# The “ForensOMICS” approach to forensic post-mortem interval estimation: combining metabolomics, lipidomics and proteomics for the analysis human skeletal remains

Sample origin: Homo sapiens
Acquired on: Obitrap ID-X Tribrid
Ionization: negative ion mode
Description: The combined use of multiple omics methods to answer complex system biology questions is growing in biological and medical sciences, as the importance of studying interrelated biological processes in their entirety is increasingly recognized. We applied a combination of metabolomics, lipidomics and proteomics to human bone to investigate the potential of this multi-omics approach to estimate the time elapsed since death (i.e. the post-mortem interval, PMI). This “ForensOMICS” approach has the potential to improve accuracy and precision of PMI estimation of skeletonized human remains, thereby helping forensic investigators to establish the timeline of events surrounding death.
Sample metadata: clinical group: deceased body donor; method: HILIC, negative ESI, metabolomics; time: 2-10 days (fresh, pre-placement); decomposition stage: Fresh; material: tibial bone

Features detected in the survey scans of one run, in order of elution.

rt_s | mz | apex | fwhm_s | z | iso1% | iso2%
107 | 397.243 | 7.7e4 | 8 | - | - | -
107 | 415.254 | 6.0e4 | 8 | - | - | -
107 | 375.272 | 5.9e4 | 8 | - | - | -
107 | 367.133 | 5.6e4 | 8 | - | - | -
107 | 562.314 | 5.5e4 | 6 | - | - | -
107 | 491.315 | 4.9e4 | 6 | - | - | -
107 | 704.425 | 4.7e4 | 7 | - | - | -
107 | 676.432 | 4.0e4 | 8 | - | - | -
107 | 442.266 | 3.9e4 | 4 | - | - | -
108 | 737.137 | 1.3e5 | 6 | - | - | -
108 | 399.222 | 7.5e4 | 8 | - | - | -
108 | 385.207 | 7.3e4 | 7 | - | - | -
108 | 587.393 | 5.8e4 | 6 | - | - | -
108 | 369.249 | 5.6e4 | 6 | - | - | -
108 | 546.319 | 5.5e4 | 8 | - | - | -
108 | 650.416 | 4.8e4 | 5 | - | - | -
108 | 663.396 | 4.7e4 | 4 | - | - | -
108 | 482.314 | 4.6e4 | 5 | - | - | -
108 | 705.074 | 4.4e4 | 6 | - | - | -
108 | 653.463 | 4.2e4 | 3 | - | - | -
108 | 395.278 | 4.2e4 | 10 | - | - | -
108 | 662.948 | 4.2e4 | 3 | - | - | -
108 | 607.406 | 3.8e4 | 3 | - | - | -
108 | 550.350 | 3.7e4 | 7 | - | - | -
108 | 594.322 | 3.7e4 | 5 | - | - | -
108 | 662.380 | 3.5e4 | 3 | - | - | -
108 | 371.228 | 3.0e4 | 5 | - | - | -
108 | 373.099 | 1.3e5 | 8 | - | - | -
108 | 724.869 | 1.2e5 | 6 | - | - | -
108 | 585.413 | 1.1e5 | 6 | - | - | -
108 | 501.113 | 1.1e5 | 6 | - | - | -
108 | 518.324 | 9.8e4 | 6 | - | - | -
108 | 548.335 | 9.2e4 | 7 | - | - | -
108 | 422.280 | 7.7e4 | 12 | - | - | -
108 | 548.371 | 7.2e4 | 7 | - | - | -
108 | 383.228 | 6.8e4 | 6 | - | - | -
108 | 595.226 | 6.4e4 | 5 | - | - | -
108 | 503.350 | 6.1e4 | 5 | - | - | -
108 | 525.302 | 6.0e4 | 10 | - | - | -
108 | 569.100 | 5.8e4 | 6 | - | - | -
108 | 493.317 | 5.7e4 | 8 | - | - | -
108 | 787.076 | 5.6e4 | 6 | - | - | -
108 | 661.419 | 5.6e4 | 7 | - | - | -
108 | 559.022 | 5.4e4 | 8 | - | - | -
108 | 647.403 | 5.3e4 | 8 | - | - | -
108 | 688.392 | 5.1e4 | 4 | - | - | -
108 | 741.056 | 5.0e4 | 4 | - | - | -
108 | 806.212 | 5.0e4 | 7 | - | - | -
108 | 729.518 | 4.9e4 | 5 | - | - | -
108 | 792.857 | 4.8e4 | 5 | - | - | -
108 | 621.387 | 4.7e4 | 7 | - | - | -
108 | 730.519 | 4.7e4 | 4 | - | - | -
108 | 510.879 | 3.9e4 | 5 | - | - | -
108 | 677.414 | 3.7e4 | 3 | - | - | -
108 | 472.312 | 3.7e4 | 8 | - | - | -
108 | 537.338 | 3.7e4 | 6 | - | - | -
108 | 395.042 | 3.6e4 | 5 | - | - | -
108 | 803.053 | 3.4e4 | 4 | - | - | -
108 | 889.065 | 3.3e4 | 3 | - | - | -
108 | 563.383 | 3.1e4 | 6 | - | - | -
108 | 361.198 | 3.0e4 | 6 | - | - | -
109 | 415.136 | 1.4e5 | 5 | - | - | -
109 | 401.121 | 1.4e5 | 7 | - | - | -
109 | 433.125 | 1.3e5 | 5 | - | - | -
109 | 469.108 | 1.2e5 | 7 | - | - | -
109 | 555.373 | 1.2e5 | 6 | 1 | 39 | -
109 | 576.366 | 1.1e5 | 6 | - | - | -
109 | 562.350 | 1.0e5 | 6 | 1 | 42 | -
109 | 577.322 | 9.7e4 | 10 | - | - | -
109 | 534.319 | 9.4e4 | 6 | 1 | 33 | -
109 | 381.149 | 7.3e4 | 5 | - | - | -
109 | 619.411 | 6.6e4 | 6 | - | - | -
109 | 520.340 | 6.1e4 | 6 | - | - | -
109 | 643.441 | 5.7e4 | 8 | - | - | -
109 | 676.467 | 5.2e4 | 5 | - | - | -
109 | 534.355 | 5.0e4 | 4 | - | - | -
109 | 387.259 | 4.8e4 | 6 | - | - | -
109 | 443.248 | 4.5e4 | 9 | - | - | -
109 | 421.185 | 3.9e4 | 7 | - | - | -
109 | 637.087 | 3.6e4 | 6 | - | - | -
109 | 485.082 | 3.6e4 | 3 | - | - | -
109 | 390.889 | 3.4e4 | 6 | - | - | -
109 | 358.991 | 3.3e4 | 11 | - | - | -
109 | 439.232 | 3.1e4 | 5 | - | - | -
109 | 598.852 | 3.0e4 | 12 | - | - | -
109 | 685.106 | 1.4e5 | 6 | 1 | 27 | -
109 | 591.373 | 1.4e5 | 9 | - | - | -
109 | 589.358 | 1.2e5 | 6 | - | - | -
109 | 589.411 | 9.4e4 | 8 | 1 | 57 | -
109 | 483.124 | 9.2e4 | 4 | - | - | -
109 | 375.096 | 8.4e4 | 6 | - | - | -
109 | 611.340 | 8.2e4 | 6 | - | - | -
109 | 579.334 | 7.3e4 | 4 | - | - | -
109 | 463.283 | 7.3e4 | 6 | - | - | -
109 | 557.352 | 7.2e4 | 5 | - | - | -
109 | 543.336 | 7.0e4 | 5 | - | - | -
109 | 719.090 | 6.7e4 | 5 | - | - | -
109 | 633.387 | 6.4e4 | 7 | - | - | -
109 | 551.111 | 6.1e4 | 7 | - | - | -
109 | 619.445 | 5.9e4 | 6 | - | - | -
